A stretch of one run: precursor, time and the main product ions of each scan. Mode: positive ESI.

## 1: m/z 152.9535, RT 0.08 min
115.971 | 6 / 116.933 | 42 / 134.943 | 100 / 135.941 | 7 / 152.954 | 62

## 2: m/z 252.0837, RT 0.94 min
115.007 | 5 / 120.081 | 5 / 136.040 | 4 / 136.060 | 16 / 137.047 | 16 / 148.064 | 4 / 162.078 | 6 / 192.060 | 4 / 198.931 | 32 / 199.928 | 5 / 200.928 | 4 / 208.924 | 4 / 216.941 | 61 / 217.945 | 8 / 234.891 | 4 / 234.952 | 100 / 235.950 | 12

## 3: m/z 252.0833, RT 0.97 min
98.977 | 4 / 136.063 | 13 / 137.047 | 15 / 162.078 | 5 / 168.924 | 3 / 178.921 | 4 / 192.057 | 4 / 198.931 | 26 / 208.927 | 4 / 216.941 | 33 / 217.934 | 4 / 234.952 | 100 / 235.952 | 11 / 236.951 | 5

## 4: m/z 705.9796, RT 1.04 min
582.016 | 4 / 602.027 | 22 / 603.027 | 6 / 622.034 | 14 / 623.032 | 4 / 643.923 | 7 / 644.011 | 100 / 645.011 | 16 / 685.968 | 7 / 705.982 | 54

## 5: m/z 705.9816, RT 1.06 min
582.017 | 7 / 602.021 | 29 / 622.032 | 20 / 623.037 | 4 / 644.012 | 100 / 645.013 | 18 / 646.021 | 4 / 685.985 | 9 / 705.981 | 65

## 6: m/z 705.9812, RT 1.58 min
582.016 | 6 / 602.024 | 36 / 603.018 | 5 / 622.027 | 4 / 639.967 | 3 / 644.011 | 100 / 645.013 | 17 / 677.984 | 3 / 685.972 | 11 / 705.982 | 53

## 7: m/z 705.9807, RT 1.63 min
84.960 | 3 / 582.016 | 3 / 602.021 | 21 / 603.033 | 5 / 622.034 | 5 / 643.938 | 3 / 644.012 | 100 / 645.012 | 11 / 685.981 | 5 / 705.979 | 40

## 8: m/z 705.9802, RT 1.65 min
84.961 | 3 / 540.004 | 3 / 582.013 | 7 / 601.944 | 5 / 602.019 | 28 / 603.020 | 3 / 622.026 | 3 / 644.011 | 100 / 645.017 | 12 / 685.970 | 6 / 686.982 | 3 / 705.979 | 58

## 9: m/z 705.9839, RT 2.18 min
84.959 | 4 / 582.024 | 4 / 602.026 | 24 / 603.005 | 3 / 622.036 | 3 / 644.010 | 100 / 645.014 | 16 / 657.985 | 3 / 665.961 | 2 / 685.978 | 7 / 705.979 | 41

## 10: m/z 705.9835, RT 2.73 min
518.009 | 4 / 582.015 | 4 / 602.021 | 22 / 603.026 | 5 / 622.035 | 4 / 643.938 | 5 / 644.012 | 100 / 645.010 | 13 / 685.978 | 5 / 705.983 | 47

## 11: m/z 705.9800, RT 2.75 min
602.019 | 27 / 603.024 | 5 / 643.919 | 5 / 644.010 | 100 / 645.015 | 13 / 646.030 | 5 / 705.982 | 42

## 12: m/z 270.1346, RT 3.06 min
70.066 | 4 / 84.082 | 6 / 85.068 | 9 / 86.097 | 3 / 96.047 | 3 / 110.072 | 3 / 125.048 | 44 / 129.104 | 3 / 130.086 | 3 / 137.061 | 26 / 138.064 | 18 / 140.072 | 100 / 141.076 | 8 / 151.121 | 2 / 152.075 | 3 / 161.106 | 2 / 166.089 | 3 / 180.104 | 7 / 183.145 | 2 / 187.070 | 2 / 193.133 | 2 / 211.144 | 3 / 221.100 | 2 / 223.086 | 2 / 224.127 | 62 / 225.133 | 8 / 251.146 | 5 / 270.134 | 74

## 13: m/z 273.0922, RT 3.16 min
70.068 | 7 / 106.066 | 22 / 110.073 | 9 / 112.082 | 5 / 133.032 | 12 / 133.078 | 7 / 135.061 | 5 / 151.090 | 6 / 161.048 | 6 / 161.072 | 100 / 162.058 | 8 / 162.073 | 13 / 163.053 | 5 / 163.086 | 5 / 179.081 | 12 / 184.074 | 5 / 194.195 | 7 / 196.170 | 13 / 209.077 | 8 / 216.943 | 7 / 220.177 | 7 / 227.054 | 5 / 234.952 | 31 / 252.962 | 5 / 256.192 | 16 / 273.089 | 15

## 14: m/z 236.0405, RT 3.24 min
84.080 | 4 / 107.050 | 3 / 116.051 | 12 / 117.056 | 4 / 134.062 | 13 / 144.045 | 24 / 146.061 | 5 / 147.055 | 3 / 162.056 | 100 / 163.059 | 19 / 172.008 | 3 / 174.024 | 9 / 184.008 | 10 / 190.048 | 3 / 192.034 | 8 / 199.998 | 9 / 202.017 | 10 / 208.007 | 6 / 208.032 | 4 / 210.043 | 9 / 216.942 | 6 / 217.991 | 3 / 219.021 | 3 / 220.028 | 15 / 231.968 | 4 / 233.987 | 4

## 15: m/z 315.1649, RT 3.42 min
81.073 | 7 / 84.083 | 12 / 86.094 | 8 / 96.046 | 9 / 102.091 | 14 / 110.072 | 10 / 114.067 | 100 / 115.051 | 6 / 116.072 | 8 / 120.081 | 16 / 146.060 | 12 / 149.006 | 6 / 156.077 | 8 / 161.059 | 10 / 163.039 | 6 / 164.106 | 13 / 165.054 | 7 / 166.061 | 15 / 171.070 | 6 / 180.099 | 6 / 194.005 | 7 / 208.094 | 15 / 209.029 | 12 / 210.116 | 6 / 236.092 | 18 / 248.094 | 6 / 250.108 | 7 / 298.176 | 7

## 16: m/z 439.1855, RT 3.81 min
72.080 | 7 / 116.073 | 5 / 119.050 | 6 / 130.087 | 6 / 132.070 | 6 / 147.045 | 100 / 148.049 | 8 / 149.104 | 5 / 177.062 | 6 / 201.056 | 55 / 203.115 | 5 / 204.102 | 61 / 205.107 | 8 / 218.116 | 5 / 221.130 | 5 / 256.060 | 24 / 257.063 | 5 / 275.175 | 24 / 291.061 | 5 / 292.203 | 40 / 293.206 | 6 / 298.106 | 9 / 315.134 | 5 / 323.095 | 36 / 324.092 | 7 / 422.158 | 16 / 423.156 | 9 / 439.190 | 29

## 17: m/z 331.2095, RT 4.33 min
109.102 | 3 / 271.061 | 5 / 329.195 | 20 / 331.211 | 100

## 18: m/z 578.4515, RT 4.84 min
100.076 | 4 / 487.269 | 2 / 524.418 | 5 / 542.431 | 13 / 543.448 | 5 / 560.438 | 17 / 561.448 | 5 / 576.329 | 3 / 578.451 | 100

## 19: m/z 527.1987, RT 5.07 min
147.122 | 4 / 213.163 | 4 / 331.083 | 17 / 332.088 | 4 / 355.264 | 35 / 356.266 | 7 / 393.211 | 36 / 394.218 | 13 / 411.221 | 100 / 412.223 | 28 / 413.235 | 4 / 413.269 | 10 / 414.273 | 6 / 415.245 | 4 / 429.232 | 92 / 430.238 | 26 / 445.225 | 8 / 447.242 | 66 / 448.245 | 20 / 465.253 | 12 / 467.252 | 4 / 491.182 | 16 / 492.180 | 7 / 509.193 | 25 / 510.189 | 8 / 511.185 | 4 / 525.321 | 10 / 527.198 | 89

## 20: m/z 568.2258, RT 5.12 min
355.263 | 7 / 393.211 | 21 / 394.216 | 5 / 411.222 | 59 / 412.223 | 15 / 428.216 | 3 / 429.231 | 54 / 430.236 | 16 / 447.243 | 38 / 448.246 | 14 / 465.254 | 8 / 466.253 | 3 / 469.295 | 4 / 491.178 | 13 / 492.180 | 7 / 509.191 | 26 / 510.190 | 7 / 511.192 | 3 / 525.185 | 3 / 525.312 | 3 / 527.115 | 3 / 527.200 | 100 / 528.201 | 28 / 529.203 | 9 / 543.194 | 4 / 545.209 | 41 / 546.213 | 10 / 547.210 | 4

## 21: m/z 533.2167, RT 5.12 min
142.939 | 100 / 144.936 | 4 / 156.075 | 4 / 159.118 | 3 / 160.950 | 3 / 355.267 | 6 / 356.262 | 3 / 362.235 | 7 / 399.233 | 3 / 413.267 | 10 / 414.269 | 5 / 415.241 | 6 / 417.237 | 25 / 418.241 | 4 / 429.229 | 3 / 433.214 | 3 / 435.251 | 10 / 436.257 | 4 / 447.247 | 3 / 463.240 | 4 / 465.250 | 6 / 483.268 | 8 / 484.267 | 4 / 530.356 | 12 / 531.204 | 5 / 531.295 | 4 / 531.355 | 8 / 533.215 | 18

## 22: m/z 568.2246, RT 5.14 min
355.259 | 7 / 393.211 | 19 / 394.212 | 4 / 411.222 | 54 / 412.222 | 10 / 427.223 | 4 / 429.232 | 42 / 430.233 | 12 / 445.226 | 8 / 447.244 | 45 / 448.244 | 12 / 465.255 | 7 / 471.304 | 5 / 491.178 | 16 / 492.187 | 5 / 509.188 | 31 / 510.192 | 14 / 525.175 | 4 / 525.320 | 7 / 527.199 | 100 / 527.335 | 15 / 528.202 | 28 / 529.200 | 12 / 543.196 | 4 / 545.211 | 37 / 546.209 | 13 / 547.206 | 4 / 565.365 | 6

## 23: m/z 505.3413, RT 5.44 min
119.087 | 5 / 123.081 | 3 / 133.101 | 4 / 135.115 | 3 / 145.100 | 7 / 147.115 | 5 / 157.100 | 3 / 159.117 | 8 / 161.134 | 3 / 163.146 | 4 / 171.117 | 4 / 173.132 | 5 / 175.149 | 7 / 177.162 | 4 / 185.134 | 5 / 186.139 | 3 / 187.148 | 6 / 189.163 | 4 / 199.148 | 4 / 201.164 | 6 / 205.159 | 5 / 231.178 | 3 / 233.147 | 3 / 423.330 | 3 / 447.244 | 6 / 481.826 | 3 / 503.318 | 5 / 505.334 | 100

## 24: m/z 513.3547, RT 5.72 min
105.073 | 5 / 107.089 | 3 / 149.092 | 3 / 149.132 | 3 / 157.102 | 3 / 175.149 | 4 / 177.164 | 3 / 187.153 | 3 / 189.164 | 3 / 199.151 | 4 / 201.007 | 3 / 261.034 | 5 / 279.040 | 7 / 335.028 | 3 / 411.219 | 2 / 425.098 | 7 / 429.228 | 4 / 431.247 | 4 / 443.209 | 3 / 461.221 | 7 / 481.088 | 9 / 482.081 | 4 / 500.246 | 5 / 500.748 | 4 / 501.243 | 3 / 511.271 | 3 / 511.326 | 7 / 513.355 | 100

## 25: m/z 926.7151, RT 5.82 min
908.706 | 1 / 924.698 | 2 / 926.715 | 100

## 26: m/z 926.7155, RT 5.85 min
482.834 | 1 / 483.340 | 1 / 908.708 | 1 / 909.712 | 1 / 923.001 | 1 / 924.698 | 2 / 926.716 | 100

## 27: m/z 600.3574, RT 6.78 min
559.334 | 15 / 560.340 | 6 / 575.326 | 6 / 577.341 | 100 / 578.344 | 34 / 579.351 | 7 / 595.354 | 17 / 596.355 | 6

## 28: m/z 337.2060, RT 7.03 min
110.976 | 4 / 128.985 | 3 / 135.119 | 3 / 173.135 | 3 / 253.108 | 3 / 317.177 | 3 / 319.195 | 41 / 320.196 | 8 / 335.188 | 7 / 337.206 | 100

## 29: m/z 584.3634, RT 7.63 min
543.338 | 16 / 544.341 | 5 / 558.015 | 3 / 559.333 | 2 / 561.347 | 100 / 562.349 | 43 / 563.350 | 6 / 579.354 | 14 / 580.360 | 8

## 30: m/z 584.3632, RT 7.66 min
279.232 | 4 / 543.338 | 14 / 544.342 | 6 / 558.013 | 4 / 561.346 | 100 / 562.349 | 40 / 563.356 | 10 / 564.350 | 3 / 579.356 | 21 / 580.359 | 5 / 581.364 | 2

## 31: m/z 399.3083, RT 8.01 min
202.129 | 5 / 319.196 | 7 / 337.205 | 27 / 369.233 | 5 / 397.226 | 4 / 399.310 | 100

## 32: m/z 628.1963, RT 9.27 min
73.049 | 8 / 91.058 | 4 / 149.045 | 11 / 207.033 | 8 / 223.064 | 60 / 224.065 | 15 / 225.045 | 20 / 226.045 | 4 / 267.000 | 10 / 281.052 | 19 / 282.052 | 5 / 285.009 | 30 / 286.011 | 8 / 297.082 | 10 / 299.061 | 45 / 300.065 | 12 / 301.060 | 7 / 341.019 | 10 / 355.071 | 100 / 356.073 | 30 / 357.067 | 17 / 358.067 | 4 / 359.028 | 23 / 360.029 | 6 / 371.102 | 24 / 372.102 | 5 / 373.099 | 7 / 429.092 | 11

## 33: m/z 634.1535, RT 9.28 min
223.065 | 19 / 224.059 | 6 / 225.059 | 11 / 226.055 | 6 / 285.017 | 6 / 286.009 | 9 / 287.007 | 7 / 299.057 | 6 / 300.068 | 7 / 301.060 | 12 / 302.066 | 5 / 355.066 | 10 / 356.078 | 13 / 357.066 | 23 / 358.070 | 28 / 359.071 | 8 / 361.025 | 11 / 373.115 | 6 / 374.096 | 6 / 432.077 | 7 / 634.151 | 100

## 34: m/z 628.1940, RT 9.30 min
73.049 | 9 / 149.047 | 7 / 167.055 | 5 / 207.031 | 6 / 223.064 | 58 / 224.066 | 13 / 225.044 | 16 / 226.043 | 6 / 266.998 | 15 / 267.998 | 4 / 281.052 | 26 / 285.012 | 35 / 286.012 | 9 / 287.006 | 5 / 299.063 | 54 / 300.061 | 8 / 301.055 | 6 / 341.020 | 12 / 355.071 | 100 / 356.073 | 39 / 357.069 | 18 / 359.031 | 20 / 371.102 | 21 / 372.104 | 11 / 373.089 | 4 / 429.090 | 14 / 445.117 | 4 / 625.040 | 4

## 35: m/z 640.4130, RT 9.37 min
87.046 | 11 / 203.126 | 6 / 283.266 | 7 / 618.417 | 6 / 640.409 | 100

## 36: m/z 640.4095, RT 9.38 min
87.045 | 5 / 460.820 | 5 / 617.414 | 8 / 617.913 | 6 / 640.410 | 100

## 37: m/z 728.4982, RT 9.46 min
117.092 | 5 / 186.124 | 6 / 706.485 | 5 / 725.835 | 7 / 726.174 | 6 / 728.500 | 100

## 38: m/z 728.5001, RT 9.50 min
505.329 | 7 / 725.489 | 7 / 725.840 | 4 / 728.499 | 100

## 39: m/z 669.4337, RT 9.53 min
87.044 | 9 / 203.133 | 3 / 669.434 | 100

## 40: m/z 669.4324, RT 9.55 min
87.045 | 12 / 646.927 | 3 / 669.432 | 100

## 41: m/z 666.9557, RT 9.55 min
87.046 | 100 / 203.128 | 19 / 646.428 | 39 / 646.940 | 22

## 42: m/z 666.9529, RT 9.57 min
87.045 | 100 / 117.091 | 51 / 203.125 | 63 / 352.844 | 36 / 646.940 | 59 / 663.441 | 45

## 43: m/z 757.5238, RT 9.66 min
117.092 | 8 / 175.135 | 10 / 389.244 | 4 / 429.279 | 4 / 679.463 | 4 / 757.520 | 100

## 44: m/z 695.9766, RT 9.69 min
87.046 | 100 / 117.093 | 53 / 203.126 | 56 / 261.169 | 30 / 675.443 | 33 / 675.949 | 53

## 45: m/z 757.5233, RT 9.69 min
117.094 | 5 / 186.125 | 5 / 447.282 | 5 / 505.324 | 4 / 563.372 | 5 / 621.420 | 4 / 757.519 | 100

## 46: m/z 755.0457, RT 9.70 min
117.094 | 72 / 175.136 | 100 / 313.198 | 55 / 331.213 | 59 / 389.246 | 57 / 447.292 | 51

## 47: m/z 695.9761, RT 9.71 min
87.044 | 100 / 175.130 | 31 / 203.127 | 33 / 675.451 | 52 / 675.959 | 50

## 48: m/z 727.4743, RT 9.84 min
81.032 | 4 / 87.045 | 11 / 200.124 | 4 / 203.130 | 5 / 204.129 | 2 / 341.190 | 3 / 438.290 | 3 / 467.314 | 4 / 505.335 | 4 / 525.859 | 2 / 563.384 | 3 / 583.395 | 3 / 704.486 | 4 / 705.455 | 2 / 705.990 | 3 / 724.826 | 6 / 725.157 | 10 / 725.499 | 32 / 725.830 | 32 / 727.474 | 100

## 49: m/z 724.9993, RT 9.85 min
87.046 | 100 / 117.094 | 31 / 186.122 | 30 / 203.125 | 43 / 261.170 | 32 / 409.768 | 28 / 447.299 | 37 / 467.310 | 25 / 496.344 | 26 / 525.361 | 34 / 563.383 | 39 / 621.427 | 42 / 704.476 | 37

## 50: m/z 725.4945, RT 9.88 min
87.046 | 72 / 117.091 | 16 / 186.125 | 14 / 341.197 | 15 / 409.770 | 20 / 417.244 | 23 / 438.290 | 25 / 447.295 | 23 / 467.311 | 21 / 467.823 | 12 / 495.822 | 12 / 496.336 | 19 / 505.337 | 12 / 525.352 | 11 / 563.373 | 14 / 679.466 | 20 / 704.472 | 19 / 725.497 | 100

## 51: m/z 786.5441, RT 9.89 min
115.076 | 3 / 117.093 | 7 / 175.135 | 4 / 186.126 | 4 / 233.175 | 4 / 389.250 | 5 / 447.289 | 4 / 505.338 | 4 / 621.418 | 3 / 679.454 | 4 / 783.534 | 4 / 783.878 | 5 / 784.216 | 6 / 784.543 | 4 / 786.542 | 100

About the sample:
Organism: Mus musculus
Mass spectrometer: maXis
Preparation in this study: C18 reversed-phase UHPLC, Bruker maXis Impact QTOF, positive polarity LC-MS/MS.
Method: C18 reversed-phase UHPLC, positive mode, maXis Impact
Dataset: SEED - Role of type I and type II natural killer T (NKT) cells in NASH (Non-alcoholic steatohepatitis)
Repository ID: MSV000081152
